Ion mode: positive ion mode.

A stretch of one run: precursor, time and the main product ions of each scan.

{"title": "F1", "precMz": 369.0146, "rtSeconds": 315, "moz": [360.012,328.996,367.277,247.930,338.998,348.996,268.262,159.985,203.026,250.936,340.201,254.935,362.995,138.028], "I": [100,64,60,51,48,38,36,35,35,34,34,33,33,31]}

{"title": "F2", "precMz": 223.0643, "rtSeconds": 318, "moz": [223.062,209.000,194.095,201.023,170.987,187.973,181.103,186.031,158.968,167.054,177.005,95.045,213.008,216.973], "I": [100,21,18,16,16,16,15,14,14,13,12,11,10,10]}

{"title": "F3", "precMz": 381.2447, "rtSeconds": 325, "moz": [381.247,370.025,366.031,145.042,120.029,181.010,298.995,359.029,135.133,82.949,225.079,286.987,319.032,216.087], "I": [100,12,11,10,10,10,9,9,8,8,8,8,8,7]}

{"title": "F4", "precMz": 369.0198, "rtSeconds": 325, "moz": [328.996,287.007,355.952,339.009,360.014,360.034,239.037,129.057,337.808,209.155,329.272,348.700,131.083,131.132], "I": [100,76,72,70,67,67,65,61,61,57,54,54,52,52]}

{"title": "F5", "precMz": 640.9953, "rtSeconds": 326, "moz": [601.976,598.041,395.874,338.949,511.002,319.179,248.932,570.077,368.901,413.263,549.922,395.017,440.770,133.971], "I": [100,87,84,76,76,71,68,68,66,66,63,61,61,58]}

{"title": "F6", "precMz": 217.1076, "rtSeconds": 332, "moz": [217.104,177.010,163.104,191.138,191.995,174.089,210.989,183.020,206.091], "I": [100,13,12,5,5,5,4,4,3]}

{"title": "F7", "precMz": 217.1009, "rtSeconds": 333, "moz": [211.010,170.982,156.970], "I": [100,70,40]}

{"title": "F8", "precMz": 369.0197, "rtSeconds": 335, "moz": [360.013,349.008,247.926,346.027,223.103,338.966,105.072,284.228,293.026,335.027,338.990,287.992,338.720,367.267], "I": [100,58,57,45,43,42,39,39,39,39,39,37,37,37]}

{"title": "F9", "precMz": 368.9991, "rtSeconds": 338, "moz": [331.949,349.013,319.039,321.124,309.175,313.180,326.812,128.038,332.218,221.035,247.931,352.436,177.007,254.914], "I": [100,66,54,48,46,44,43,41,37,35,33,33,30,30]}

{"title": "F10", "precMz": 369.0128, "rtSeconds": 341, "moz": [358.008,300.118,306.986,355.936,243.927,329.737,347.945,338.005,367.174,347.357,250.919,288.928,339.008,109.102], "I": [100,52,50,48,45,44,44,42,42,38,36,36,36,35]}

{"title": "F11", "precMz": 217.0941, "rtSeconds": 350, "moz": [206.084,149.017,173.997,182.102,183.016,190.067,115.956,171.944,119.002,192.991], "I": [100,89,86,83,69,66,60,54,51,46]}

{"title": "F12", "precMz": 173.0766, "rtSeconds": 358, "moz": [173.079,90.897,167.949,155.141,132.893,126.999], "I": [100,12,10,8,7,6]}

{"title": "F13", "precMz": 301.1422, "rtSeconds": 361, "moz": [301.143,253.863,239.169,187.067,132.995,299.191,146.022,197.011,241.150,167.045,173.013,261.066,216.863,133.106], "I": [100,11,11,9,7,7,6,6,6,6,6,6,5,5]}

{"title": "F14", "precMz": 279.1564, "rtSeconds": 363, "moz": [149.024,167.028,150.027,201.907,165.094,234.961,205.074,220.929,251.081,237.031,148.050,218.961,191.098,157.076], "I": [100,20,18,7,6,6,5,5,4,4,4,4,4,4]}

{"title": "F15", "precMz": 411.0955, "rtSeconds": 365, "moz": [411.093,145.049,177.015,193.104,392.244,342.045,314.948,142.968,276.001,365.238,295.170,313.202,409.263,345.195], "I": [100,10,9,8,8,8,7,7,7,7,6,6,6,6]}

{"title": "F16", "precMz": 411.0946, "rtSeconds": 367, "moz": [411.095,155.011,163.069,145.007,192.025,240.176,261.061,387.196,98.975,257.069,294.910,303.033,406.950,351.242], "I": [100,4,4,3,3,3,3,3,2,2,2,2,2,2]}

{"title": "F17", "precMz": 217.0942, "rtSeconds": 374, "moz": [215.097,152.015,211.968,170.911,175.986,160.031,161.096], "I": [100,89,86,78,70,68,68]}

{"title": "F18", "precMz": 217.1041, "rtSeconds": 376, "moz": [165.015,183.111,203.101,194.096,156.061,159.011,176.978,127.148,195.097,193.992], "I": [100,98,98,70,68,60,58,53,50,45]}

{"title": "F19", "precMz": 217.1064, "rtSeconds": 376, "moz": [217.106,203.097,194.108,195.128,132.053,206.104,134.881,132.175,214.104], "I": [100,13,10,10,8,6,5,4,4]}

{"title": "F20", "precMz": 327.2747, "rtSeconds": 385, "moz": [327.272,95.016,310.312,77.005,267.267,123.115,309.188,99.114,113.028,275.036,79.056,173.101,309.281,311.325], "I": [100,27,17,15,11,10,9,8,8,8,8,6,6,6]}

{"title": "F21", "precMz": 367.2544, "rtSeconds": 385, "moz": [365.145,324.150,123.042,364.853,347.008,317.192,354.079,346.004,351.030,234.938,321.239,324.869,365.248,180.950], "I": [100,87,82,71,62,58,58,56,53,51,51,49,47,40]}

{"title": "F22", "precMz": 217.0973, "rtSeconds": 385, "moz": [151.941,206.102,187.101,142.046,152.974,154.080], "I": [100,76,62,60,58,40]}

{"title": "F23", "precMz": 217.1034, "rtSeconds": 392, "moz": [217.106,151.983,149.018,161.097], "I": [100,12,11,5]}

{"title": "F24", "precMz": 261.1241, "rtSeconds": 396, "moz": [219.124,154.962,248.889,177.017], "I": [100,97,87,52]}

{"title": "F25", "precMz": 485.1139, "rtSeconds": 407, "moz": [485.113,431.062,209.089,100.948,195.095,181.084,300.082,387.120,418.202,443.112,208.931,225.039,227.014,258.074], "I": [100,5,4,4,3,3,3,3,3,3,3,3,3,3]}

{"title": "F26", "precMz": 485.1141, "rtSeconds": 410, "moz": [485.112,301.032,166.949,230.888,449.974,267.159,112.074,213.044,280.895,211.009,270.836,425.011,228.167,266.187], "I": [100,5,3,3,3,3,3,3,3,2,2,2,2,2]}

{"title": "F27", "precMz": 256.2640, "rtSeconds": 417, "moz": [256.266,221.147,245.156,183.063,237.078,89.056,219.010], "I": [100,9,9,7,7,5,5]}

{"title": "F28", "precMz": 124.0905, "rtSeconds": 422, "moz": [83.058], "I": [100]}

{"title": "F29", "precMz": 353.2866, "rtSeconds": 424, "moz": [331.302,349.315,353.292,95.018,351.240,333.302,314.292,77.003,121.070,332.321,133.064,117.068,295.279,315.161], "I": [100,31,23,15,14,13,11,11,9,9,8,7,7,7]}

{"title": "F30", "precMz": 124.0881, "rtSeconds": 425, "moz": [124.087,114.961], "I": [100,6]}

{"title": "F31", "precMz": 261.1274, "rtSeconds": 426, "moz": [261.130,222.852,84.958,190.050,245.147,115.113,258.117], "I": [100,8,7,7,6,6,5]}

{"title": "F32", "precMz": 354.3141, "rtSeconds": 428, "moz": [331.306,354.317,313.294,332.309,131.089,349.315,99.062,139.145,147.090,76.031,287.034,251.270,329.003,80.947], "I": [100,66,31,27,14,12,12,10,9,8,8,8,8,7]}

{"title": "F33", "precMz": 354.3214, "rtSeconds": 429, "moz": [331.303,332.309,77.008,313.297,95.021,350.316,131.083,314.298,253.290,286.280,78.004,112.121,278.919,320.203], "I": [100,43,29,28,22,15,14,11,9,9,9,9,9,9]}

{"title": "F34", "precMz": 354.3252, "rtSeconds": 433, "moz": [331.304,313.292,332.300,115.057,333.297,117.074,295.295,314.288,95.015,249.130,131.077,247.230,333.265,195.054], "I": [100,69,18,12,11,11,10,9,8,8,8,7,7,7]}

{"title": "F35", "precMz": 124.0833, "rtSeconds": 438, "moz": [124.087,83.061], "I": [100,6]}

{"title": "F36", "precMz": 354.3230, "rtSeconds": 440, "moz": [331.301,354.321,147.082,332.309,313.296,349.311,77.002,117.074,95.017,333.307,304.129,143.090,229.074,125.062], "I": [100,64,28,27,26,16,16,14,14,10,8,8,8,7]}

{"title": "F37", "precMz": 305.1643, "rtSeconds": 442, "moz": [97.100,295.161,262.148,233.226,303.143,259.127,263.130,289.291], "I": [100,100,75,69,66,63,53,53]}

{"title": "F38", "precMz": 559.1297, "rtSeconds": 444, "moz": [559.132,225.060,373.092,385.166,125.037,294.929,112.013,301.057,378.983,229.015,355.061,557.313,229.139,344.767], "I": [100,6,5,5,4,4,4,4,4,4,4,4,4,4]}

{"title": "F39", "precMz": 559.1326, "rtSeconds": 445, "moz": [559.132,224.063,374.097,373.097,357.069,371.105,269.004,287.006,132.986,223.064,301.060,90.998,193.061,358.053], "I": [100,4,3,3,2,2,2,2,2,2,2,2,2,2]}

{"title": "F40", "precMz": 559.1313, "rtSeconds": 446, "moz": [559.132,223.068,371.103,224.066,373.108,356.078,287.009,301.057,196.071,225.034,288.018,305.242,299.077,523.252], "I": [100,3,3,3,2,2,2,2,2,2,2,2,2,2]}

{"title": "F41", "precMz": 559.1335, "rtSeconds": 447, "moz": [559.131,225.063,373.104,137.059,550.176,297.098,374.094,373.339,128.957,227.070,391.178,223.061,277.989,371.086], "I": [100,11,6,3,3,3,3,3,3,3,2,2,2,2]}

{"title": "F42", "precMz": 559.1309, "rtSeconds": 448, "moz": [559.128,238.989,248.027,225.062,512.183,157.014,123.041,261.066,223.072,367.184,297.145,451.308,90.975,557.352], "I": [100,7,5,5,5,4,4,4,4,4,4,3,3,3]}

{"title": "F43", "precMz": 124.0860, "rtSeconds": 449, "moz": [124.086,84.959], "I": [100,5]}

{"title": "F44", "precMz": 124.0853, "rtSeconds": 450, "moz": [124.086,97.075,115.968], "I": [100,7,5]}

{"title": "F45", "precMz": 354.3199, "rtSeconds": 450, "moz": [331.304,313.295,131.090,354.318,350.318,332.305,349.326,158.971,83.085,335.143,127.094,314.301,117.072,294.001], "I": [100,48,34,29,26,21,16,13,10,10,8,8,7,7]}

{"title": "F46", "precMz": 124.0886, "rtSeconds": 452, "moz": [124.085,83.058], "I": [100,6]}

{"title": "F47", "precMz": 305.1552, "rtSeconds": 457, "moz": [305.155,214.183,80.948,303.262], "I": [100,10,8,8]}

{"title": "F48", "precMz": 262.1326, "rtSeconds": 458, "moz": [262.134,95.049,221.128,173.112,256.880,192.002], "I": [100,25,23,22,17,15]}

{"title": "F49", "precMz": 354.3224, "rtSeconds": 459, "moz": [331.303,354.320,313.295,332.304,349.314,77.007,117.072,100.062,95.018,253.302,114.080,113.079,123.042,157.090], "I": [100,51,32,21,15,14,8,8,8,6,6,5,5,5]}

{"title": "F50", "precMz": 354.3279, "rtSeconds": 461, "moz": [331.303,314.293,313.280,117.071,332.306,333.292,349.325,95.021,295.277,237.105,89.042,271.090,149.096,123.043], "I": [100,23,21,20,20,17,14,12,12,10,10,9,9,8]}

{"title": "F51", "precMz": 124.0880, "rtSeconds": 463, "moz": [124.088,123.079], "I": [100,12]}

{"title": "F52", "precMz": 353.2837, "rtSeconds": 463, "moz": [331.302,353.284,147.084,313.291,332.308,77.005,79.020,98.111,95.016,351.232,103.049,149.103,132.086,213.015], "I": [100,30,19,17,14,13,11,9,9,9,8,8,7,7]}

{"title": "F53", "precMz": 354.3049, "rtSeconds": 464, "moz": [331.301,332.302,313.295,77.006,135.086,95.011,147.086,313.333,75.020,333.315,243.193,108.059,131.052,97.098], "I": [100,29,26,20,16,13,12,10,9,9,9,8,8,7]}

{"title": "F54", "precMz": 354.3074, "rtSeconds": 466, "moz": [331.306,332.319,99.061,77.003,111.115,333.296,95.017,147.079,313.294,349.314,310.318,314.287,208.094,101.066], "I": [100,18,16,15,14,13,13,12,12,12,10,9,9,9]}

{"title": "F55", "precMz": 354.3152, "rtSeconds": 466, "moz": [331.303,354.319,313.293,332.309,163.111,117.072,131.090,99.062,349.318,85.102,342.872,83.090,75.021,338.946], "I": [100,58,28,21,13,11,10,10,9,7,7,7,7,6]}

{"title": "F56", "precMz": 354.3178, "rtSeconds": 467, "moz": [331.304,354.319,332.311,313.288,95.016,131.091,349.312,117.071,226.944,111.118,148.089,251.001,269.988,159.111], "I": [100,56,29,27,15,14,11,8,7,6,6,6,5,5]}

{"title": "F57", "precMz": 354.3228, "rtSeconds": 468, "moz": [331.305,354.321,313.291,332.303,131.086,349.313,93.036,117.074,147.082,147.015,350.313,78.004,261.232,293.205], "I": [100,27,19,16,12,12,10,10,8,7,7,6,6,5]}

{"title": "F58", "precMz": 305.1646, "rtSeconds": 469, "moz": [133.967,175.034,95.085,176.128,107.064,141.983,299.373,303.125], "I": [100,88,85,77,69,69,62,62]}

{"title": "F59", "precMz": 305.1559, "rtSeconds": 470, "moz": [305.158,303.143,107.961,285.188,183.102,210.068], "I": [100,20,7,7,6,6]}

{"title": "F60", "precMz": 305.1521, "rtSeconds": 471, "moz": [305.156,106.028,198.183,261.132,303.208,79.052,303.148,259.248,298.894], "I": [100,9,8,7,7,7,5,4,4]}
